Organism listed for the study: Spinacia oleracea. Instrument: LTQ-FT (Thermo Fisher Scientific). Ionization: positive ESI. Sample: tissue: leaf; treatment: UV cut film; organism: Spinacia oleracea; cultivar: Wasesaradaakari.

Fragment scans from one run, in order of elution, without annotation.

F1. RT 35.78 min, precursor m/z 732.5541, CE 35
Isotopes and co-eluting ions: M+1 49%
m/z	Relative intensity
269.0871	222
476.2682	999
478.3444	776
494.3533	211
496.3774	403
549.3702	215
590.3095	200
591.1827	649
658.1697	193
714.1092	159

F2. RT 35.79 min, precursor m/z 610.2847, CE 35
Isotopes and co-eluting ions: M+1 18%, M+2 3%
m/z	Relative intensity
195.1451	158
365.2478	142
368.1659	116
397.2094	975
398.2106	218
436.0871	137
448.1975	999
449.2449	228
577.2239	232
578.2423	89

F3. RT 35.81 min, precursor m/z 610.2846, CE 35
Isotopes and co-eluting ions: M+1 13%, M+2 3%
m/z	Relative intensity
195.1846	165
236.1512	99
365.2369	137
368.1107	101
397.1573	962
398.2233	233
436.1293	124
448.2000	999
449.2117	229
577.2540	221

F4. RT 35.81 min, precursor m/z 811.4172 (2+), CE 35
m/z	Relative intensity
666.0869	249
680.0925	829
681.0024	175
722.7204	248
736.2946	466
736.9523	999
788.1850	178
1164.5400	176
1165.4990	206
1222.5498	105

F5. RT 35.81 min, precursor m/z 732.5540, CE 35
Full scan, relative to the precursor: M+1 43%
m/z	Relative intensity
476.2254	993
478.3616	999
496.3763	777
504.5009	330
549.3667	268
585.7468	183
591.2005	853
619.5231	322
671.6972	231
714.6282	524

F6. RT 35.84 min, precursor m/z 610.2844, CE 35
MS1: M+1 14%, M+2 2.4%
m/z	Relative intensity
195.1140	157
236.2849	73
365.1558	124
368.2264	100
397.2582	999
398.3495	192
436.2034	100
448.1501	948
449.1833	217
577.2178	220

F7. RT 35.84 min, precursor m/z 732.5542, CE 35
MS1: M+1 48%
m/z	Relative intensity
330.3807	316
375.1217	156
468.4037	85
476.1652	999
478.2516	507
496.2523	912
496.9123	127
504.2521	391
549.3094	153
626.2934	84

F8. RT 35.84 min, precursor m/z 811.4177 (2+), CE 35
m/z	Relative intensity
665.8024	118
666.5387	184
680.1110	759
722.9734	121
736.5797	999
737.4410	180
788.1038	132
1164.4579	176
1165.4431	160
1221.4822	107

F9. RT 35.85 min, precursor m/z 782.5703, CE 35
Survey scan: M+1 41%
m/z	Relative intensity
478.2855	783
496.3258	377
498.2299	189
526.4120	999
566.5267	150
577.4710	158
637.9470	319
707.7534	372
708.4946	528
722.6199	489

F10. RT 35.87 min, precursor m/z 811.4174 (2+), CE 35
m/z	Relative intensity
666.0217	374
679.8011	571
680.4849	674
722.5827	218
736.2275	754
736.9771	999
788.1261	245
793.5803	146
1164.4314	294
1165.4576	251

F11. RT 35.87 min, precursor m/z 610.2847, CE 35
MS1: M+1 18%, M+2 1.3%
m/z	Relative intensity
195.0939	187
236.1114	96
365.1851	150
368.1184	113
397.1891	924
398.2465	235
436.1471	114
448.1785	999
449.2269	243
577.2304	236

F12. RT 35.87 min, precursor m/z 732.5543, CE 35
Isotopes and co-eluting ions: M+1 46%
m/z	Relative intensity
227.0977	159
468.3842	170
476.3142	999
478.3149	393
494.1529	216
496.3448	874
504.2160	277
561.3189	160
590.2509	145
716.3780	141

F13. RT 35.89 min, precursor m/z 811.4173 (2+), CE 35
m/z	Relative intensity
666.0659	231
679.7462	371
680.5309	425
722.5784	205
736.5833	999
737.4484	167
788.5405	121
1164.4229	192
1165.4686	150
1221.4932	115

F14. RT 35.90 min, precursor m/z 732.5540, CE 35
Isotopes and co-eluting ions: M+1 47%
m/z	Relative intensity
346.3793	438
450.3133	321
476.4031	770
478.3774	825
496.3054	999
504.2968	291
522.2696	274
537.2823	271
590.7596	284
714.7361	276

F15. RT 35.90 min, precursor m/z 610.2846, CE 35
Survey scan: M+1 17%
m/z	Relative intensity
195.1250	196
236.1483	83
365.2907	132
368.1640	122
397.1722	985
398.2224	246
436.1461	141
448.1588	999
449.2725	259
577.2639	248

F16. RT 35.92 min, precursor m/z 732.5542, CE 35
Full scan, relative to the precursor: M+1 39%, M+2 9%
m/z	Relative intensity
449.4276	150
476.1041	219
478.4366	782
496.2781	999
549.3079	135
577.2530	182
591.6728	219
609.6108	238
634.4258	139
714.5092	204

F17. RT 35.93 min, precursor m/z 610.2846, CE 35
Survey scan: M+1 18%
m/z	Relative intensity
195.1705	168
236.2140	95
365.2214	122
368.1049	120
397.2067	999
398.2853	241
436.0240	125
448.1832	950
449.2646	264
577.2131	216

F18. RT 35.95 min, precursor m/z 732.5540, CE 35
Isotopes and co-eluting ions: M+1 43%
m/z	Relative intensity
358.2529	228
450.1740	385
476.1953	852
478.2667	411
496.5092	999
504.2410	368
591.4901	573
686.3889	328
714.5793	252
715.2764	801

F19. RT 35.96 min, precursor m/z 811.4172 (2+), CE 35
m/z	Relative intensity
666.1337	241
680.0610	726
680.9122	108
722.9684	146
736.5718	999
737.5118	166
788.1155	133
1164.4209	198
1165.4293	150
1221.5331	108

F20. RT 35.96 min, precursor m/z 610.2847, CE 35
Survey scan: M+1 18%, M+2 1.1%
m/z	Relative intensity
195.1088	167
236.2445	80
365.2885	131
368.2009	107
397.2278	984
398.2194	207
436.1604	119
448.1740	999
449.1973	182
577.1978	226

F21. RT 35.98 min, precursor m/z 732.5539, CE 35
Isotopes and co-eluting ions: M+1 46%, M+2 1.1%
m/z	Relative intensity
476.5009	999
478.2584	248
496.2600	636
504.2717	167
549.2674	133
591.5883	208
601.9678	111
609.1030	115
714.0919	325
714.7300	226

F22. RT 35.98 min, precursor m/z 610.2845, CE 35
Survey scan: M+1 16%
m/z	Relative intensity
195.1573	172
236.1339	111
365.1940	135
397.1813	987
398.2743	261
436.2004	111
448.2009	999
449.2925	278
577.2138	230
578.3360	109

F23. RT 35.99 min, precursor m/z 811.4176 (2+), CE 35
m/z	Relative intensity
666.0080	326
679.7244	527
680.4356	631
723.0159	191
736.2693	828
736.9776	999
788.0421	234
1065.4025	173
1164.5448	278
1165.4675	230

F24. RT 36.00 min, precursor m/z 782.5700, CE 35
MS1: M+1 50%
m/z	Relative intensity
478.4092	999
494.2497	213
496.2538	317
526.2317	919
651.4607	687
698.2611	235
699.2365	277
707.9645	416
722.4969	415
764.4356	221

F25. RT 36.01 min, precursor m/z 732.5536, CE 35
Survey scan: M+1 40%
m/z	Relative intensity
450.3437	156
468.4903	999
476.2323	727
496.4081	259
504.3302	130
520.4034	112
549.2504	130
596.3475	550
610.9203	296
715.2022	366

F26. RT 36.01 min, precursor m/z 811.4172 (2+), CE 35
m/z	Relative intensity
666.0727	341
680.0353	999
681.0009	163
722.6619	212
736.2366	673
736.9697	869
788.0966	227
1164.4126	302
1165.5168	222
1221.5103	150

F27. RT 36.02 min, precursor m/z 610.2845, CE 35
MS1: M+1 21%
m/z	Relative intensity
195.1431	170
236.1942	106
365.2252	143
368.1325	117
397.2675	936
398.2676	237
436.1120	129
448.1908	999
449.2046	207
577.2377	208

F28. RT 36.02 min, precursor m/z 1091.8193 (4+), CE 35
m/z	Relative intensity
526.2939	235
682.2985	389
845.7555	507
1023.1228	398
1059.0315	999
1063.5015	213
1064.5596	459
1218.0609	216
1593.9384	463
1714.1078	351

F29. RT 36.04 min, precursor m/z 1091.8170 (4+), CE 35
m/z	Relative intensity
1022.3822	281
1052.0768	285
1058.9531	999
1059.8501	297
1143.5254	455
1313.8518	333
1362.8912	532
1392.8960	407
1466.7247	280
1657.5175	436

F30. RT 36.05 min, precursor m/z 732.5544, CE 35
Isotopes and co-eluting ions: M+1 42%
m/z	Relative intensity
419.9009	281
450.2628	621
468.5295	288
476.5233	719
478.2432	999
496.3808	959
504.3298	465
658.9077	419
672.1314	556
696.2898	311

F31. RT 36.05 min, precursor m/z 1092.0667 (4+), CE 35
m/z	Relative intensity
373.3076	241
457.3734	199
921.2015	553
978.5427	513
1033.5527	133
1063.6072	999

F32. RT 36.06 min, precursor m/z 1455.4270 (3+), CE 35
m/z	Relative intensity
1279.7142	999
1573.2075	448

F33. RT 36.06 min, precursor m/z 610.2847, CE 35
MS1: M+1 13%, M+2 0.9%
m/z	Relative intensity
195.1264	188
236.1599	94
365.2776	135
368.1342	127
397.1994	992
398.2138	243
436.1271	145
448.1750	999
449.1841	247
577.2324	235

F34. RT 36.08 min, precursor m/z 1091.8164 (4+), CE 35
m/z	Relative intensity
748.5911	370
962.3477	368
973.7003	283
978.5073	198
979.4395	582
1053.5762	207
1058.9000	283
1063.5573	999
1074.2009	329
1214.0894	587

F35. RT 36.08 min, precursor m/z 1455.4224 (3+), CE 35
m/z	Relative intensity
901.4843	343
1096.6499	184
1412.1033	304
1558.5975	999
1573.2472	212
1600.0796	360
1640.1124	426
1648.8555	370
1739.2043	276
1889.1012	401

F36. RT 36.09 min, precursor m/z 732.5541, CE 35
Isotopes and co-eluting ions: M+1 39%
m/z	Relative intensity
228.1434	456
264.9628	999
475.2742	677
476.3286	893
478.3401	744
479.2665	632
494.2161	337
496.3260	916
504.4797	681
658.3359	686

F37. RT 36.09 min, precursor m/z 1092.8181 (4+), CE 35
m/z	Relative intensity
1048.5498	231
1059.0906	999
1105.4944	406
1143.1478	442
1192.4005	416
1221.2523	398
1313.9072	690
1363.0063	444
1393.1993	390
1411.7114	249

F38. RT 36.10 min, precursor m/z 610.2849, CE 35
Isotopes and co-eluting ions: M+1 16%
m/z	Relative intensity
195.1184	160
365.1918	143
368.1509	116
397.2072	909
398.2028	199
436.1721	129
448.1934	999
449.2097	191
577.2573	227
578.2475	93

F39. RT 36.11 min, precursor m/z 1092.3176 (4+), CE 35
m/z	Relative intensity
368.1912	507
526.3159	581
702.1417	447
755.3014	609
900.1907	432
910.7949	999
935.2673	522
978.6604	507
1063.6744	774
1561.9911	417

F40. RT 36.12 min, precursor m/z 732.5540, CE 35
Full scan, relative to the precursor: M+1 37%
m/z	Relative intensity
445.3148	280
468.5341	193
476.3231	999
478.3061	506
496.4578	883
504.5977	307
549.2811	344
573.3867	273
714.5382	394
715.3788	602

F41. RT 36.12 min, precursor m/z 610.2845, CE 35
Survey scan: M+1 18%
m/z	Relative intensity
195.1340	185
236.2328	91
365.2583	142
368.1515	118
397.2667	939
398.2649	220
436.0880	135
448.1932	999
449.2209	234
577.2286	240

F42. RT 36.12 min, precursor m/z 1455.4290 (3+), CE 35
m/z	Relative intensity
781.4362	281
1044.8911	381
1306.1816	999
1405.5154	240
1411.6528	260
1507.9854	179

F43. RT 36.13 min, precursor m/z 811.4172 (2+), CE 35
m/z	Relative intensity
665.8028	137
666.5255	145
679.7196	311
680.4468	430
722.9920	129
736.5577	999
737.4487	144
788.1031	167
1164.4172	203
1165.4905	124

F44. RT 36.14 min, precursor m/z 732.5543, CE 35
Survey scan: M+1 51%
m/z	Relative intensity
450.4711	400
478.4019	614
494.4448	317
496.3864	999
504.2658	425
549.3986	893
590.2719	552
602.0141	446
640.0558	340
712.8008	206

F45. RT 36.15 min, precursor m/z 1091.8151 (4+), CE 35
m/z	Relative intensity
805.3967	319
901.4336	474
918.4695	260
960.7579	208
1047.3346	261
1063.8616	592
1064.5454	999
1192.2936	490
1349.9291	534
1516.0826	448

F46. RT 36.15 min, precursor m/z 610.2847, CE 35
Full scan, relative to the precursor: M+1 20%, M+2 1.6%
m/z	Relative intensity
195.0964	157
365.1808	135
368.1253	114
397.2012	977
398.2250	243
436.1196	129
448.1943	999
449.2909	232
577.2385	196
578.2119	94

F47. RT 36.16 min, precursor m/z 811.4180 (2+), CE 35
m/z	Relative intensity
666.1186	271
679.7997	376
680.4232	598
722.6218	192
736.5550	999
737.3605	239
788.1646	172
1164.4550	216
1165.5105	190
1222.5475	109

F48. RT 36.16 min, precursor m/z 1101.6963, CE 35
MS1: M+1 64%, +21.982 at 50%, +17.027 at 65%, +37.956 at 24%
m/z	Relative intensity
339.0937	55
485.3320	179
486.2737	53
514.2515	52
607.3441	101
647.2974	269
665.2426	999
892.3846	83
1043.3066	151
1083.5596	225

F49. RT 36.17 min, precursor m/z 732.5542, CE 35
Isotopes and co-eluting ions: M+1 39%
m/z	Relative intensity
417.2240	227
475.8510	255
476.4659	327
478.3049	703
496.3638	999
504.0765	346
504.6847	227
549.4597	395
714.7097	245
715.5393	300

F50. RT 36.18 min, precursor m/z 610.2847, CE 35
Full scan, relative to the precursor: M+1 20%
m/z	Relative intensity
195.0979	172
236.1947	105
365.2608	139
368.1509	123
397.1844	999
398.2021	229
436.0961	151
448.1646	994
449.1916	237
577.2087	263

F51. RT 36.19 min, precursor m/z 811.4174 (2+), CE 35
m/z	Relative intensity
666.0479	365
679.9808	997
680.8110	182
722.6324	246
736.2951	971
736.9838	999
787.9847	275
1164.3766	334
1165.4564	246
1221.5046	177

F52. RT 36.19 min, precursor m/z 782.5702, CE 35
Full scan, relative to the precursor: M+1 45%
m/z	Relative intensity
353.3712	187
478.3637	259
495.7870	320
496.5357	469
526.3444	999
637.2954	300
651.7028	234
684.2708	421
708.0330	380
723.3181	392

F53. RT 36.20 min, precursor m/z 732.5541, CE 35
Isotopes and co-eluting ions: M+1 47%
m/z	Relative intensity
422.2551	288
468.3243	279
476.3895	999
478.3485	967
496.5245	304
504.2223	764
522.3834	263
590.9984	340
658.3098	637
661.5092	235

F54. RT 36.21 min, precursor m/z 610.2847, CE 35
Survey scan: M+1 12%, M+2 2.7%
m/z	Relative intensity
195.1326	177
365.2163	150
368.1896	107
397.2192	982
398.2622	232
436.1241	133
448.1948	999
449.1952	223
577.2239	245
578.2698	93

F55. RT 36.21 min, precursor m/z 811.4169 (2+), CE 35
m/z	Relative intensity
666.0776	267
680.0549	693
723.1840	126
736.5397	999
737.3834	198
788.6408	108
1065.3871	104
1164.4852	220
1165.5033	164
1221.4572	116

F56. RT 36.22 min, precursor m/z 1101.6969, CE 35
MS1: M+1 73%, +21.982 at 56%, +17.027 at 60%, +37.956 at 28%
m/z	Relative intensity
339.1077	61
485.2954	212
486.2847	96
607.3071	100
647.2404	285
665.2115	999
892.4834	52
970.4149	49
1043.4775	190
1083.6040	256

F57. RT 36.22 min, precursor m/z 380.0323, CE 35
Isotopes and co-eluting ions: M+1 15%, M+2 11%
m/z	Relative intensity
310.1648	118
311.2446	435
311.9964	999

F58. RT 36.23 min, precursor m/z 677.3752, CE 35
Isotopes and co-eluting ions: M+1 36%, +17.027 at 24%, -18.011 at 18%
m/z	Relative intensity
373.3785	193
405.4767	169
508.9905	194
551.4495	575
597.5087	354
605.8371	875
617.2938	548
625.6456	706
633.4724	254
661.2634	999

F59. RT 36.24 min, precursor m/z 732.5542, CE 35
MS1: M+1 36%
m/z	Relative intensity
333.1277	423
358.9622	311
375.0258	189
417.4860	146
476.1410	224
478.4087	999
496.4550	628
568.5676	200
569.6584	232
591.5054	205

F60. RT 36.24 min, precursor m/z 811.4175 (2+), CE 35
m/z	Relative intensity
666.0493	224
680.0746	657
680.9667	113
722.6168	202
736.5556	999
737.4141	149
788.0984	172
1164.4735	199
1165.4690	139
1221.5233	100

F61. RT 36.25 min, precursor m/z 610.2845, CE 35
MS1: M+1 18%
m/z	Relative intensity
195.1182	175
365.1981	145
368.1920	108
397.2104	977
398.2071	236
436.0251	134
448.2073	999
449.2027	195
577.1935	224
578.3151	89

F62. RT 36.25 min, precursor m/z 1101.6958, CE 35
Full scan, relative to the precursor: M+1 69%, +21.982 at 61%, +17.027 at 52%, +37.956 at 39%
m/z	Relative intensity
339.1189	55
485.2682	215
486.2680	88
607.2303	138
647.3278	286
665.2464	999
891.3862	45
892.3787	75
1043.3108	168
1083.5537	268

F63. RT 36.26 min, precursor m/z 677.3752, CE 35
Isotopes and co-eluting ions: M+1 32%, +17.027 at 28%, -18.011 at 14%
m/z	Relative intensity
285.3449	291
465.1143	270
546.1776	418
551.6420	312
588.6761	312
607.2116	669
633.1419	999
641.4441	774
645.5096	228
647.2501	460

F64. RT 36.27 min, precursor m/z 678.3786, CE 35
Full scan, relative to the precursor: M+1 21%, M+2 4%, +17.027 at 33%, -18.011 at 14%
m/z	Relative intensity
363.0770	77
372.2719	199
493.1848	213
501.9441	174
537.4914	999
554.8923	515

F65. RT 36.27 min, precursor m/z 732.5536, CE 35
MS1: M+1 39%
m/z	Relative intensity
333.1276	716
389.2205	445
450.4780	843
476.5062	999
478.3622	369
496.5621	632
569.0852	437
570.0926	878
651.3330	617
652.0354	341

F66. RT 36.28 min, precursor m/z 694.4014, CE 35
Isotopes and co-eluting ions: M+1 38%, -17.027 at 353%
m/z	Relative intensity
609.2424	999
676.3932	919

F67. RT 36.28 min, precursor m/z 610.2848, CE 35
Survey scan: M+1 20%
m/z	Relative intensity
195.1322	170
365.2400	130
368.1859	110
397.1627	966
398.1917	221
436.1074	136
448.1630	999
449.1411	233
577.2062	221
578.1977	92

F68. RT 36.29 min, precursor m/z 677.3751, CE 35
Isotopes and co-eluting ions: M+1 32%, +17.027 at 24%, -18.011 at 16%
m/z	Relative intensity
325.2448	999
564.3752	676

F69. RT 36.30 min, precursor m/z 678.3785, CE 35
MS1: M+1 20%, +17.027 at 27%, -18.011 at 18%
m/z	Relative intensity
282.2396	164
446.8958	191
453.9443	299
497.7692	210
516.1552	369
519.4266	188
537.3179	999
596.8422	693
600.0887	195
660.2102	702

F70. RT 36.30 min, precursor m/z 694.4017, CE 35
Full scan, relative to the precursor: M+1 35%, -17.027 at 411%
m/z	Relative intensity
335.1938	704
497.0259	387
651.3130	999

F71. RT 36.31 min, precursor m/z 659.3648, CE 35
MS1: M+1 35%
m/z	Relative intensity
261.2515	259
335.2985	992
351.2404	361
369.2592	453
377.3687	303
419.3170	290
443.3198	841
461.2728	679
479.1984	999
497.1969	346

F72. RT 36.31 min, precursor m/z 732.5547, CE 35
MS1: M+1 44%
m/z	Relative intensity
333.1840	246
468.3533	269
476.3218	999
478.5361	723
496.4597	419
549.2985	381
569.3633	480
570.2156	241
651.1893	216
658.4629	227

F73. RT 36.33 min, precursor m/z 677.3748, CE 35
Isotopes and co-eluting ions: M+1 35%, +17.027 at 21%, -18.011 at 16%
m/z	Relative intensity
512.1822	999

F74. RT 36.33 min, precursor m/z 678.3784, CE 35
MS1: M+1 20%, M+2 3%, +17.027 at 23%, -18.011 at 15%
m/z	Relative intensity
444.4666	81
497.0178	72
535.2138	81
537.4037	999
600.1689	103
624.4769	56
645.4474	61
647.2610	56
659.4190	172
660.2640	181

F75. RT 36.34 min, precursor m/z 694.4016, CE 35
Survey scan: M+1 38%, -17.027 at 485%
m/z	Relative intensity
197.2196	67
214.8502	35
295.2542	98
335.3439	344
353.2769	340
423.3682	75
461.2717	167
497.2380	792
514.6960	272
659.1973	999

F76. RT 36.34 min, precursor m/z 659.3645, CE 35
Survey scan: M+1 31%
m/z	Relative intensity
261.2694	233
335.3064	999
351.3224	428
369.2460	521
377.3416	321
419.3198	266
443.3514	874
461.2991	617
479.2635	800
497.1953	216

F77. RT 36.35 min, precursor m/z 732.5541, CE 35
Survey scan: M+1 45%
m/z	Relative intensity
334.0823	376
468.3206	498
476.3948	999
478.3403	436
496.4832	477
504.4801	637
549.4325	580
569.1578	629
570.3911	787
714.8615	418

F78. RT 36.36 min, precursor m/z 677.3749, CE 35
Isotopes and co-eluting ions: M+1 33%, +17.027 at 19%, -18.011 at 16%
m/z	Relative intensity
289.5922	794
378.2474	999
477.0809	394
632.7119	907

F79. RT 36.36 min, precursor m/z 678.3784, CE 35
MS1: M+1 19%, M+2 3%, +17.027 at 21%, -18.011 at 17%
m/z	Relative intensity
262.2464	128
287.2051	217
349.0956	96
349.9636	169
365.0331	96
465.3304	121
536.0616	210
537.3716	999
597.0671	177
660.1987	781

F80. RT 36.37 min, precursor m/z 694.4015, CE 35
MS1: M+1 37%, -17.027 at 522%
m/z	Relative intensity
335.4166	372
353.3748	222
488.1524	630
497.1410	999
532.4513	84
635.6965	139
676.9929	336

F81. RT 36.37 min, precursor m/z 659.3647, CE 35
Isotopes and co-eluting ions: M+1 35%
m/z	Relative intensity
261.2969	216
303.1677	186
335.3029	999
351.3202	411
369.3057	431
377.3499	271
443.2775	852
461.2492	603
479.3263	769
497.2162	280

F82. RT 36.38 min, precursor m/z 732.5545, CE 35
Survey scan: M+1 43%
m/z	Relative intensity
331.2950	204
334.3650	201
405.2642	209
476.3166	999
478.3721	468
496.4935	365
504.2109	368
549.6790	181
569.1626	311
570.0223	384

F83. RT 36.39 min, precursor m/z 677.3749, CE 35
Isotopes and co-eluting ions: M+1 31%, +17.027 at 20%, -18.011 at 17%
m/z	Relative intensity
393.0884	349
564.2255	412
606.3793	999
632.7128	702
658.7933	556

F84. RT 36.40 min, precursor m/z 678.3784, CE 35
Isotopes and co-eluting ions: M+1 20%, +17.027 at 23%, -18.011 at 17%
m/z	Relative intensity
234.0932	98
306.3537	147
335.1176	107
340.8298	73
451.2910	151
537.2397	999
607.0739	196
621.3309	82
660.1651	159
661.3748	67

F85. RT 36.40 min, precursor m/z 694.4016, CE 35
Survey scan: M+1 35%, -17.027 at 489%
m/z	Relative intensity
467.2501	369
565.0788	557
634.2794	299
658.4715	999
675.4384	580
676.9182	299

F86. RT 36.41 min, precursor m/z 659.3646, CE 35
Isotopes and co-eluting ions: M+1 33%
m/z	Relative intensity
333.2646	213
335.3154	999
351.2661	318
369.2681	440
377.3060	358
387.2073	226
443.2758	863
461.3427	528
479.2649	810
497.2930	256

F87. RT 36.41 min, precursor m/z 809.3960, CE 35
m/z	Relative intensity
526.3932	119
549.1667	113
646.2606	107
680.4883	403
681.4210	104
735.1485	99
780.3876	999
781.3747	345
790.3260	176
791.4475	261

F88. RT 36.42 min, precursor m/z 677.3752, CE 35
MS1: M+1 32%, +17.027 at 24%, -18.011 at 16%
m/z	Relative intensity
347.2458	274
357.9987	256
464.4780	647
466.1710	652
516.6130	572
543.1914	572
551.5567	999
579.7937	458
606.2156	457
649.1757	220

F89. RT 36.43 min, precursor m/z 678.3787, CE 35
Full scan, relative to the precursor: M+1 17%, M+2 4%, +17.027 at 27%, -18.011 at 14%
m/z	Relative intensity
471.3848	308
508.3676	449
537.3317	860
579.5069	310
581.3329	519
600.1976	482
628.3336	217
648.0621	527
660.5617	999

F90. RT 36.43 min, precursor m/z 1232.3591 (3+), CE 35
m/z	Relative intensity
1092.7987	195
1126.8662	120
1261.7078	108
1308.3542	125
1366.6533	999
1367.7028	127
1416.2258	319
1490.0153	635
1570.8434	143
1629.3289	204

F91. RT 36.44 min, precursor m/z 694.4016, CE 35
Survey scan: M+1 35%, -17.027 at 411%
m/z	Relative intensity
233.0205	999
467.2162	396
497.3580	360
595.4316	432
606.6528	259
676.1038	378
677.2367	195

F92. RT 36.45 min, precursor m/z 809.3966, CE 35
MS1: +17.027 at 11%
m/z	Relative intensity
665.0344	123
679.0990	182
680.2107	464
697.3681	147
698.4323	157
735.4883	308
780.4244	999
781.4109	540
790.4352	148
791.4800	549

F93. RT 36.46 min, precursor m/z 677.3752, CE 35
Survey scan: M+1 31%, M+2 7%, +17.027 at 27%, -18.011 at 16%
m/z	Relative intensity
330.9337	235
343.1547	170
546.5168	172
551.3241	638
605.5207	999
634.4263	188

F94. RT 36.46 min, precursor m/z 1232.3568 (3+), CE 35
m/z	Relative intensity
1047.6221	203
1086.6492	314
1092.4281	319
1211.9419	192
1366.1649	999
1367.0363	862
1416.0001	401
1489.5397	783
1505.9252	185
1638.2277	341

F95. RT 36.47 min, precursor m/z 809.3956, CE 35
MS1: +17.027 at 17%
m/z	Relative intensity
552.3923	159
625.1649	97
667.6070	136
680.4273	248
683.9100	116
697.4448	152
780.3550	999
781.3832	565
791.2855	328
792.3658	150

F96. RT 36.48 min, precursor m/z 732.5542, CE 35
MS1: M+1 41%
m/z	Relative intensity
358.3288	241
468.2917	263
476.3044	999
478.3474	620
496.2543	878
549.7908	442
569.0056	277
630.8889	484
675.4774	410
714.0556	205

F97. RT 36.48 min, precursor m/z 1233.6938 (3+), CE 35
m/z	Relative intensity
865.1798	142
1092.6555	514
1212.2623	343
1366.3817	576
1367.1711	999
1415.9678	231
1416.7721	326
1489.5883	761
1490.3564	748
1638.2808	252

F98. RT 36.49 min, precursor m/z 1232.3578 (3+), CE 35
m/z	Relative intensity
718.4335	231
984.4426	219
1141.8521	500
1212.2936	383
1366.2196	861
1367.0707	461
1416.1924	327
1489.6514	999
1629.8756	223
1638.4490	478

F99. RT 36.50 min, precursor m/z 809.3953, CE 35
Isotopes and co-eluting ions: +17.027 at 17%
m/z	Relative intensity
526.4141	148
678.6995	184
680.2522	433
681.4185	163
697.3671	204
735.5339	261
780.3414	999
781.4163	681
791.3718	579
792.4742	157

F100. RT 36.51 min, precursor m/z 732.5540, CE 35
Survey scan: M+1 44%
m/z	Relative intensity
321.2165	231
468.2924	460
476.2869	999
478.4482	815
494.4171	496
496.2730	546
504.6781	153
590.6010	303
611.2400	149
658.8249	300
